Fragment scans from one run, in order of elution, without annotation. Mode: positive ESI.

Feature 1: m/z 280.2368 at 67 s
strong (>30%): 265.2508 247.2436 115.0775 185.1597 125.0982
medium (5-30%): 278.1302 153.1287 171.1382 253.9576 209.1924 227.2024 261.9853 111.1213 259.8937 265.1497 77.9379 186.8858 143.1122 125.9918 199.1726 129.9041 145.0209 149.1333 206.8897 109.1009 129.9494 185.1903 163.1509 280.2338 227.1814 139.1112 177.1617 234.0740 263.2428 179.9792 195.1756

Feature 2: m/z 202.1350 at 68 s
strong (>30%): 188.0725
medium (5-30%): 200.2054 144.0811 119.0532 159.0951 199.0719 183.9743 97.9721 158.9636 179.1158 100.9614 190.1519 144.8676 141.9570 131.0240 167.1086 129.8655 170.7925 185.1226 117.0650 121.1041 146.0616 187.1061 86.9830 198.8979 142.0661 145.0712 118.0666 143.0754 75.9058 182.1685 130.0628 176.9714

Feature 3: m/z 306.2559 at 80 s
strong (>30%): 280.9701 155.0421 269.2821 162.0540 238.1878 249.8758 268.9004 233.0565 245.8957 227.1994 223.8808 286.2826 181.2141 252.7229 136.0690 267.9065 302.9963 284.0725 162.1578 162.1857

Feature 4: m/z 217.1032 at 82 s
strong (>30%): 217.1058
medium (5-30%): 182.9398 196.0805 215.0883 141.0958 140.9540 183.1766 111.0814 139.9687 215.0534 141.9523 215.1234 153.0007 204.0387 125.0492 167.9375

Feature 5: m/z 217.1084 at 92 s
strong (>30%): 217.1071
medium (5-30%): 215.0902 193.0813 138.0155 155.0421 178.0154 194.9458 141.9618 160.0524 111.0793 129.0892 128.9853 183.1039 173.9626 137.0009
weak (<5%): 150.9484 151.1073 146.1680

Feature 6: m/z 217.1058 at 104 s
strong (>30%): 217.1066
medium (5-30%): 187.9914 181.1258 140.9115 141.9594 215.0914 192.9874 214.0309

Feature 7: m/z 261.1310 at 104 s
strong (>30%): 261.1349
medium (5-30%): 91.0606 136.9939 245.2411 130.0515 129.0508 120.0841 216.1194 204.0728 245.1321 129.1118 224.1011 235.1098 123.0048 244.1141 216.9066 232.9312 259.1151 105.9149 198.1133 227.0675 132.0826 134.9876 242.8889 258.9903 259.3169 241.1129

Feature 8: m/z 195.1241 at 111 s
strong (>30%): 195.1256 193.1283
medium (5-30%): 177.1186 133.0887 126.9312 152.0476 105.9292 123.0114 119.9599 142.0068 153.9518 153.1040 170.1355 147.0446 175.1478 178.9614 127.0298 181.0910 174.9767 151.1196 158.0157 148.0763 151.9373 160.1228 160.1002 144.9634

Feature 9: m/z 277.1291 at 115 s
strong (>30%): 277.1316 259.1162
medium (5-30%): 275.1099 193.1311 158.9672 261.2293 275.0802 196.1000 234.0892 179.1424 267.0998 198.9793 235.1586 233.0739 217.0150 139.0783 275.1924 207.0528 195.0597 207.1444

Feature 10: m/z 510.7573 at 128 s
strong (>30%): 510.7599
medium (5-30%): 136.0652 508.0073 508.4431 414.4087 509.0128 508.7706 214.1298 434.9257 446.7058 456.2356 508.9456 228.0846 355.1945 368.7945 129.1096 125.0781 183.1520 203.0739 410.0238 228.0426 453.2878 319.1990 440.2137 494.1839 424.2078 201.1229 319.1350 302.1279 403.1771 463.1996 480.2147 498.5043 141.1028

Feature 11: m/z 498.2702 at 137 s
strong (>30%): 498.2722 414.5059 187.1463 496.5922 379.2144 496.4370 463.1269 198.1469 457.1155 380.2415 318.1622 472.7861 440.2471 487.7539 357.0825 304.6708 444.5016 473.3312 129.1062 362.1745 365.2128 379.0905 437.2433 494.7722 319.2345 136.0666 200.1791 429.2285 441.0696 350.7775 293.1107 438.2504 457.5536 130.1127

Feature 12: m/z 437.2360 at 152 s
strong (>30%): 437.2397
medium (5-30%): 181.0615 217.1381 372.1864 297.1118 152.0599 273.0979 203.0484 352.2132 373.2386 262.1108 136.0639 235.1189 366.4453 380.2338 216.9154 228.1357 393.1166 303.2283 332.1960 411.1033 406.8918 357.0787 262.0626 432.2336 278.9434 379.2144 392.8839 182.0880 137.8683

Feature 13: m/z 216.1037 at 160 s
strong (>30%): 216.1053 142.0661
medium (5-30%): 141.0391 136.9241 174.0939 198.1833 130.0628 96.9315 80.0610 198.0461 200.1369 135.0778 113.0501 134.0096 126.9984 172.9437

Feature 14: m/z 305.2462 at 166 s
strong (>30%): 305.2469
medium (5-30%): 174.0755 233.0648 124.9914 179.0652 301.1848 286.9190 225.1086 216.9125 136.9380 250.0928 288.9643 300.7328 303.1175 236.7932 286.2826 303.1452 189.0482 209.9333 296.0157 302.2385 185.7754 217.0736

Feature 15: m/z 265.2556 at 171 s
strong (>30%): 265.2538
medium (5-30%): 249.2599 121.1106 247.2456 241.0759 263.1455 111.1464 133.0856 163.1572 93.0739 145.0137 227.1004 173.1347 211.1454 149.1358 203.0229 114.9891 223.0899 245.0387 263.0846 102.1057 223.8689 143.1396 95.0860

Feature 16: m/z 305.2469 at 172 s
strong (>30%): 244.0993 171.1540 136.0643 303.1798 78.0117 258.1076 172.1207 171.9538 252.9221 219.0621 234.2292 289.1706 301.9689 263.1036 261.1296

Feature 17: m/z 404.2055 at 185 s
strong (>30%): 404.2035
medium (5-30%): 339.2246 357.2780 365.9277 382.2221 321.2130 133.0925 205.0087 227.0405 360.1296 216.1311 401.2006 190.0559 282.9908 348.8617 363.1858 145.1718 384.2117 165.1346 402.1833 263.0713 339.8231 221.1335 382.3466 212.1495 233.0800 287.1414 374.2191 233.8276

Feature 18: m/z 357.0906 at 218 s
strong (>30%): 182.0271 198.0554 357.0895 313.1042
medium (5-30%): 199.0599 292.0764 329.1001 161.0402 176.0755 245.0792 169.0037 355.2170 285.1097 216.0667 355.1757 239.0796 320.9461 158.0282 255.0681 340.2852 181.0688 183.0259 235.1122 253.1278 131.0764 163.1521 314.1095 145.0209 184.0255 254.1319 286.1144 287.7349 243.9844

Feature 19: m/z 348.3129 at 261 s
strong (>30%): 348.3134
medium (5-30%): 256.2636 324.1324 151.0486 323.9641 229.0830 342.9688 207.1759 124.0836 136.0615 178.0764 188.0895 326.2019 298.0622 329.7968 171.1410 265.1465 277.0697 177.8483 249.0307 305.2369 214.1589
weak (<5%): 228.2258 346.2920 331.2287 225.9808 301.9758 241.1839 332.2757 180.1287 341.2618 195.1097

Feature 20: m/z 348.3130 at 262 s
strong (>30%): 348.3129
medium (5-30%): 256.2674 316.7907 339.2183 330.8596 253.0835 112.1046 187.8196 99.8890 330.3172 228.9987 315.8250 256.1811 346.2883
weak (<5%): 257.1403 252.8431 269.1483

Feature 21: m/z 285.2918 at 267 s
strong (>30%): 285.2932 240.2357
medium (5-30%): 109.1051 262.0722 241.2394 95.0899 247.2417 177.1646 121.1085 178.1720 97.0667 243.1028 102.0796 227.1004 144.0883 262.8907 105.0733 266.1839 135.1171 153.1263 115.0808 269.1875 167.1445 149.1346 240.1749 191.1846 283.1614 107.0849 265.2459 209.1185 192.1841 103.8617 205.2081 101.0673 248.2496 190.1711

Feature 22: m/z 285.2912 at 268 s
strong (>30%): 285.2931 240.2354
medium (5-30%): 247.2429 195.1791 135.1240 283.2706 183.8583 125.1004 215.1983 123.1040 246.0828 266.2633 148.9222 150.1407 156.9873 199.0326 268.0502 209.1904 240.1873 149.1334 143.1158 136.0643 181.1568 136.9799 106.1381 183.7801 193.1642 248.2546 230.0081 241.2413
weak (<5%): 90.0386

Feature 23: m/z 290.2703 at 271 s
strong (>30%): 290.2726 288.2910
medium (5-30%): 157.9257 106.1340 163.8566 122.9695 190.0011 248.0775 122.9055 229.1703 288.2547 166.8721 288.3290 250.9396 158.2007 106.0890
weak (<5%): 107.8911 242.2477

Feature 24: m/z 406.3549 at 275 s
strong (>30%): 406.3553
medium (5-30%): 300.2949 364.2593 340.2301 239.0604 332.3446 169.1175 368.4279 360.9075 279.2358 353.1245 339.2208 354.7148 367.3292 305.2369 335.1060 176.0729 213.1966 265.1465 404.1121 133.1315 297.0843 357.2253
weak (<5%): 220.8821 131.0513

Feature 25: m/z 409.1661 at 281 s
strong (>30%): 409.1661
medium (5-30%): 366.9023 239.1065 320.0026 337.7509 366.1560 238.2216 167.0417 394.0004 268.0595 321.2170 377.7092 186.8233 406.3543 339.2298 357.2366 368.2446 252.0814 322.1302 229.0107 326.9171 311.2010 345.2231 407.3492
weak (<5%): 136.0597 361.0133

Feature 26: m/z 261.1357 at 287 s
strong (>30%): 261.1348
medium (5-30%): 136.0620 259.1311 179.1211 144.0071 216.0989 189.0045 178.9561 259.1087 259.0799

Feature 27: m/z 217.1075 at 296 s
strong (>30%): 217.1080
medium (5-30%): 163.1293 157.0221 100.9593 181.0562 95.0937 169.9851 137.9103 121.1041 215.0899 133.9336 146.9506 135.9251 165.1398 129.1322

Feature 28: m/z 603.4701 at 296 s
strong (>30%): 321.2156 603.4684 162.0236 339.2217
medium (5-30%): 322.2173 169.0683 297.2456 459.2015 322.2480 125.0959 179.0487 347.7184 215.0534 464.3432 279.2368 274.2792 340.2354 234.0588 587.8674 328.3428 545.8237 560.9267 233.0709 427.7792 151.0658 164.0578 311.1974 601.3698 319.2025 458.2388 195.9802 337.2214 359.2506 308.0970 357.2404 443.3658

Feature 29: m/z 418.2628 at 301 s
strong (>30%): 279.2371 297.2467 418.2600
medium (5-30%): 337.1846 122.0291 116.1158 203.8825 298.2408 346.1217 404.9922 173.1608 372.2420 400.2556 164.9839 261.2327 337.2467 76.0740 143.0949 147.0856 221.1394 237.2648 118.0743 378.1964 127.1150 365.2318 107.0952 330.0425 278.3060 110.0024 121.1041 251.2380 311.2016 321.2241 354.2467 157.1069 379.1950

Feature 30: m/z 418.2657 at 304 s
strong (>30%): 279.2335 297.2434 418.2656 122.0308 119.0891 169.1304
medium (5-30%): 233.2328 189.1163 339.2183 352.9115 123.0368 124.0349 238.0712 169.0037 185.0090 333.2336 251.2453 252.0372 244.2050 154.9678 95.0918 262.2291 341.1810 280.2444 311.2071 209.1530 400.2629 196.0833 261.2228 298.2521 400.9756 120.0924 233.0800 309.0748 370.9174 127.1150

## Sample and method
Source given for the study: Homo sapiens
MS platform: maXis
Study: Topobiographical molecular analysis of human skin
